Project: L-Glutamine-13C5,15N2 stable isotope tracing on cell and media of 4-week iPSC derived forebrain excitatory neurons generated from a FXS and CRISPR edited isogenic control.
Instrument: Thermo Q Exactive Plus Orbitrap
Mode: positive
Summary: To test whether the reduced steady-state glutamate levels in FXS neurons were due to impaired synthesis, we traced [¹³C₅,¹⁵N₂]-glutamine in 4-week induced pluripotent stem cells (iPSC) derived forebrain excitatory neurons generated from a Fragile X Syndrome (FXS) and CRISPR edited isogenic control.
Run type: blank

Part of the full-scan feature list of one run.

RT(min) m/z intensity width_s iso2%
6.22 183.113 6.4e4 27 -
6.24 169.097 3.4e5 48 -
6.24 180.087 1.6e5 42 -
6.24 221.075 1.3e5 13 -
6.24 167.118 8.1e4 25 -
6.24 227.139 6.1e4 17 -
6.24 163.108 5.4e4 17 -
6.24 215.103 5.3e4 13 -
6.24 184.133 4.9e4 12 -
6.24 209.165 4.2e4 12 -
6.26 220.098 6.7e5 12 -
6.26 202.074 4.5e5 13 -
6.26 105.045 1.5e5 49 -
6.26 202.043 1.4e5 22 -
6.26 286.089 1.3e5 16 -
6.26 391.284 8.6e4 43 -
6.26 365.207 6.9e4 9 -
6.26 140.070 6.7e4 23 -
6.26 130.106 6.5e4 32 -
6.26 302.196 6.4e4 20 -
6.26 206.067 4.1e4 16 -
6.29 256.119 9.2e5 13 -
6.29 289.102 8.2e5 12 -
6.29 266.123 4.7e5 13 -
6.29 221.092 3.1e5 19 -
6.29 278.101 2.8e5 12 -
6.29 220.085 2.4e5 12 -
6.29 304.079 1.8e5 13 -
6.29 238.108 1.6e5 14 -
6.29 156.138 1.2e5 45 -
6.29 79.022 1.2e5 92 -
6.29 119.085 9.6e4 16 -
6.29 330.129 9.1e4 16 -
6.29 114.128 8.7e4 27 -
6.29 188.128 7.4e4 17 -
6.29 328.296 6.5e4 26 -
6.29 128.144 5.7e4 12 -
6.29 196.133 4.8e4 10 -
6.31 127.050 4.3e5 12 -
6.31 162.076 3.6e5 78 -
6.31 267.120 2.0e5 14 -
6.31 204.064 1.7e5 13 -
6.31 185.165 1.7e5 26 -
6.31 206.139 1.6e5 49 -
6.31 212.106 1.1e5 7 -
6.31 155.154 1.1e5 22 -
6.31 305.076 1.0e5 12 -
6.31 500.296 9.5e4 16 -
6.31 178.108 9.0e4 20 -
6.31 175.086 7.6e4 22 -
6.31 147.055 7.1e4 20 -
6.31 191.180 6.3e4 14 -
6.31 445.165 5.5e4 10 -
6.34 223.119 6.6e5 22 -
6.34 339.195 5.7e5 14 -
6.34 128.082 1.3e5 105 -
6.34 154.134 1.2e5 65 -
6.34 418.177 1.2e5 13 -
6.34 382.111 7.7e4 12 -
6.34 149.082 7.4e4 39 -
6.34 422.130 5.6e4 12 -
6.34 120.056 5.0e4 22 -
6.36 222.109 2.8e5 13 -
6.36 190.144 2.2e5 17 -
6.36 79.042 1.9e5 19 -
6.36 238.086 1.6e5 17 -
6.36 126.128 8.6e4 20 -
6.36 112.100 5.7e4 13 -
6.38 119.084 6.3e5 14 -
6.38 80.050 5.7e5 16 -
6.38 298.161 3.9e5 13 14
6.38 300.105 2.7e5 11 -
6.38 320.143 2.4e5 14 -
6.38 314.139 1.9e5 14 -
6.38 202.069 1.3e5 20 -
6.38 75.057 1.1e5 36 -
6.38 154.098 1.1e5 98 -
6.38 203.077 9.8e4 14 -
6.38 132.056 9.3e4 30 -
6.38 373.138 8.2e4 13 -
6.38 341.103 8.1e4 13 -
6.38 108.069 7.8e4 50 -
6.38 306.096 7.6e4 9 -
6.38 170.129 7.0e4 20 -
6.38 97.085 6.2e4 7 -
6.41 76.095 5.2e5 13 -
6.41 374.213 2.6e5 11 -
6.41 376.060 1.4e5 11 -
6.41 196.064 1.2e5 13 -
6.41 340.198 9.3e4 11 -
6.41 224.119 8.6e4 11 -
6.41 156.066 6.9e4 30 -
6.41 343.307 5.0e4 9 -
6.43 260.113 5.4e5 13 -
6.43 118.128 2.7e5 10 -
6.43 244.079 2.5e5 13 -
6.43 118.101 2.2e5 7 -
6.43 118.100 2.1e5 10 -
6.43 302.114 1.9e5 19 -
6.43 356.218 1.3e5 14 -
